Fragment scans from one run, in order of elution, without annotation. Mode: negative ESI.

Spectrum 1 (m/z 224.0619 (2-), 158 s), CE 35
[96.960,100],[224.062,44],[351.163,5],[98.956,4],[79.957,2],[80.917,2]

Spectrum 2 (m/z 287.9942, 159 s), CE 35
[59.013,100],[143.951,4],[203.972,3]

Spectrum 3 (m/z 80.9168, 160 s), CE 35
[80.916,100],[80.965,1]

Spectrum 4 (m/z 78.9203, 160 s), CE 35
[78.918,100]

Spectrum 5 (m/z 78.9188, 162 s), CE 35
[78.918,100]

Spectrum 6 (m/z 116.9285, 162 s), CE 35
[99.925,100],[116.928,57],[59.013,10],[41.003,3]

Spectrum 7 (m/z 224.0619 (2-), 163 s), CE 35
[96.960,100],[224.062,54],[351.164,5]

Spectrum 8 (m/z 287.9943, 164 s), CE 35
[59.013,100],[143.951,3],[203.972,3]

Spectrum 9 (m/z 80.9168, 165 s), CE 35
[80.916,100],[80.965,2]

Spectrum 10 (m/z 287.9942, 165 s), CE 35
[59.013,100],[60.017,12]

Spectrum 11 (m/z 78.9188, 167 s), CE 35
[78.918,100],[50.728,1],[59.008,1],[40.025,1]

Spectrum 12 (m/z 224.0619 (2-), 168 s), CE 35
[96.960,100],[224.062,52],[351.164,4]

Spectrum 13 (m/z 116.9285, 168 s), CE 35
[99.925,100],[116.928,57],[59.013,17],[41.003,4],[71.050,4]

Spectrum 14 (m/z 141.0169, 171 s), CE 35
[59.013,100]

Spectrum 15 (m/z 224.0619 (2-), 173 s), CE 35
[96.960,100],[224.062,50],[351.164,3]

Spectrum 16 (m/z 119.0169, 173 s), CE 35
[59.013,100]

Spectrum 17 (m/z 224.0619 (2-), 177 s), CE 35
[96.960,100],[224.062,45],[351.163,3]

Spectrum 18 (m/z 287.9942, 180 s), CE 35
[59.013,100],[143.951,3],[203.972,3]

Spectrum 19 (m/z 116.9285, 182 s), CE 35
[99.925,100],[116.928,59],[59.013,32],[71.050,9],[41.003,6]

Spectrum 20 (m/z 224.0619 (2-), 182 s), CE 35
[96.960,100],[224.062,47],[351.164,4],[123.902,3],[125.899,2]

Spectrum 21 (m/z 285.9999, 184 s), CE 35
[59.013,100],[201.978,3],[141.957,3]

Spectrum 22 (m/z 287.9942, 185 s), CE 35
[59.013,100],[143.951,3],[203.972,3]

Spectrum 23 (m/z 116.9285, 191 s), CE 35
[99.925,100],[116.928,59],[59.013,58],[71.050,14],[41.003,10]

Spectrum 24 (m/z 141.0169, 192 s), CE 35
[59.013,100]

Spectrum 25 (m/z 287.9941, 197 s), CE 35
[59.013,100],[60.017,13]

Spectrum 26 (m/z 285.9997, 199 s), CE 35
[59.013,100],[141.957,3],[201.978,2]

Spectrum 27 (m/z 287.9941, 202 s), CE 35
[59.013,100],[60.017,13]

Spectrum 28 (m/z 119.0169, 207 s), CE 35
[59.013,100]

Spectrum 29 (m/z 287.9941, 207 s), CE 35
[59.013,100],[143.951,3],[203.972,3]

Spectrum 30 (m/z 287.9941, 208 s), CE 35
[59.013,100],[60.017,12]

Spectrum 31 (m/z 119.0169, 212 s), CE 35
[59.013,100]

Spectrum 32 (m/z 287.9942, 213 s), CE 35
[59.013,100],[60.017,12]

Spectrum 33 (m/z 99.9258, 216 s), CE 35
[59.013,100]

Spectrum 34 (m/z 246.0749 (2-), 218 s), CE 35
[96.960,100],[246.075,53],[143.952,15],[203.973,10],[185.962,8],[59.013,6],[125.941,4],[395.190,3],[130.992,2]

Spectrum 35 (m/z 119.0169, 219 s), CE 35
[59.013,100]

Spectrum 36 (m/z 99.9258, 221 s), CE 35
[59.013,100]

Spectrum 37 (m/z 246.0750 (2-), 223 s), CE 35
[96.960,100],[246.075,44],[143.952,13],[203.973,10],[185.962,7],[59.013,7],[125.941,3],[161.962,2],[83.931,2],[395.190,2]

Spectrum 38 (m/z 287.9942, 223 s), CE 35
[59.013,100],[143.951,4],[203.972,3]

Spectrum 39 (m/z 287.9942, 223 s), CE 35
[59.013,100],[60.017,12]

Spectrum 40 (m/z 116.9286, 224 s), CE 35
[59.013,100],[99.925,45],[116.928,27],[71.050,21],[41.003,16]

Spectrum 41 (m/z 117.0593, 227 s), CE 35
[59.013,100],[99.925,41],[71.050,22],[41.003,16]

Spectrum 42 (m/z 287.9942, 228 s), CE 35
[59.013,100],[143.951,3],[203.972,3]

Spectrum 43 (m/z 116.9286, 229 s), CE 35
[59.013,100],[99.925,47],[71.050,28],[116.928,27],[41.003,17]

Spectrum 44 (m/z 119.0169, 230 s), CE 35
[59.013,100]

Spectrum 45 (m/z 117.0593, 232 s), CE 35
[59.013,100],[99.925,64],[71.050,46],[41.003,16]

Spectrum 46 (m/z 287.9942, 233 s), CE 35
[59.013,100],[203.972,3],[143.951,3]

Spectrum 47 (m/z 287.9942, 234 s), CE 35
[59.013,100],[60.017,13]

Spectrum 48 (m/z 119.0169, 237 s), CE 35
[59.013,100]

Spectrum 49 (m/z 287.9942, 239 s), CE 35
[59.013,100],[143.951,3],[203.972,3]

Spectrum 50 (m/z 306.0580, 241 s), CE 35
[61.988,100],[59.013,3]

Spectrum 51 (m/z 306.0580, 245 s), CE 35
[61.988,100]

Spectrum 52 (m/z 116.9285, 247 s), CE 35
[99.925,100],[71.050,95],[116.928,59],[59.013,50],[41.003,8]

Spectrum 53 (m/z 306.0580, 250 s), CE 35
[61.988,100]

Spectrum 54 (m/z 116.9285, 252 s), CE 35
[99.925,100],[71.050,67],[116.928,60],[59.013,24],[41.003,5]

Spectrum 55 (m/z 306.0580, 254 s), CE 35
[61.988,100]

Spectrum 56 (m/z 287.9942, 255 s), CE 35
[59.013,100],[143.951,3]

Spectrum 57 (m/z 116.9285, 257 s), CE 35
[99.925,100],[116.928,61],[71.050,49],[59.013,11]

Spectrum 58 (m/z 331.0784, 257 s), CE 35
[87.008,100],[88.012,28],[88.004,4],[89.024,2]

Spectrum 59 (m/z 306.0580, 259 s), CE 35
[61.988,100]

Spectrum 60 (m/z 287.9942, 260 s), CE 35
[59.013,100],[203.972,3],[143.951,3]

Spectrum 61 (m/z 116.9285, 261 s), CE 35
[99.925,100],[116.928,57],[71.050,33],[59.013,7]

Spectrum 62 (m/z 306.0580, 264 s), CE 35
[61.988,100],[79.957,2]

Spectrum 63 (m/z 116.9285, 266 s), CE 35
[99.925,100],[116.928,59],[71.050,23],[59.013,6]

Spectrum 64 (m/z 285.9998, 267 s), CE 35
[59.013,100],[141.957,3]

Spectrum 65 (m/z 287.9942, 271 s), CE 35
[59.013,100],[143.951,3],[203.972,3]

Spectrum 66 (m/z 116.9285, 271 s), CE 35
[99.925,100],[116.928,60],[71.050,16],[59.013,6]

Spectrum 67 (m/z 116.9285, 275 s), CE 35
[99.925,100],[116.928,60],[71.050,13],[59.013,6]

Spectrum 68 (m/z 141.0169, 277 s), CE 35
[59.013,100]

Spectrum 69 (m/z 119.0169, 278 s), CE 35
[59.013,100]

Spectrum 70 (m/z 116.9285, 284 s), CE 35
[99.925,100],[116.928,58],[71.050,9],[59.013,6]

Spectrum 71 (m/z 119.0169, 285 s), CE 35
[59.013,100]

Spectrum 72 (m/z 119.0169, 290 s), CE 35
[59.013,100]

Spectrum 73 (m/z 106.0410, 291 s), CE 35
[45.993,100],[106.041,70],[44.998,50],[46.001,31],[43.971,11],[44.966,10]

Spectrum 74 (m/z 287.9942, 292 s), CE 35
[59.013,100],[143.951,3],[203.972,3]

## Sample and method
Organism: Homo sapiens
Acquired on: Thermo Orbitrap Fusion Lumos Tribrid
Method: HILIC negative
Material: bone marrow serum
Clinical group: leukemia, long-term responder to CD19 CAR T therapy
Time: day 28 after CAR T infusion
Treatment: CD19 CAR T cell therapy
Sample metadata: outcome: Long-term responders
Study: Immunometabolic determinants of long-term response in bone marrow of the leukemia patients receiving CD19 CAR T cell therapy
